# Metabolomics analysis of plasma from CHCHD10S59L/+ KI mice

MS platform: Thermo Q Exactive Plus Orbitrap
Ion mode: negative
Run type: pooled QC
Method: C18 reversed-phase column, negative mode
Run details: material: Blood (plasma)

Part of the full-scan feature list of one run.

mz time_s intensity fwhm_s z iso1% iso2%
349.999 50 4.7e5 2 - - -
227.077 50 3.2e5 3 - - -
506.064 50 2.8e5 2 - - -
357.975 50 2.6e5 3 - - -
293.037 50 2.4e5 2 - - -
354.048 50 2.4e5 2 - - -
386.063 50 2.0e5 3 - - -
387.165 50 1.9e5 2 - - -
433.960 50 1.7e5 2 - - -
287.064 50 1.7e5 3 - - -
79.956 50 4.7e5 3 - - -
184.915 50 3.5e5 4 - - -
103.919 50 3.2e5 5 - - -
308.986 50 2.8e5 2 - - -
381.111 50 2.8e5 3 - - -
389.923 50 2.8e5 2 - - -
112.015 50 2.7e5 4 - - -
99.044 50 2.6e5 3 - - -
318.081 50 2.5e5 2 - - -
441.936 50 2.5e5 3 - - -
316.983 50 2.4e5 3 - - -
125.003 50 2.4e5 4 - - -
322.064 50 2.0e5 2 - - -
441.980 50 1.8e5 2 - - -
299.098 50 1.6e5 2 - - -
284.099 51 1.1e6 3 - - -
261.023 51 8.2e5 3 - - -
285.082 51 6.3e5 2 - - -
480.019 51 3.8e5 3 - - -
307.064 51 3.7e5 2 - - -
115.039 51 3.6e5 4 - - -
373.949 51 3.5e5 4 - - -
73.028 51 3.5e5 4 - - -
301.009 51 3.2e5 2 - - -
268.104 51 3.1e5 3 - - -
376.973 51 2.9e5 2 - - -
173.092 51 2.5e5 3 - - -
301.056 51 2.2e5 2 - - -
151.060 51 2.2e5 3 - - -
375.052 51 2.0e5 2 - - -
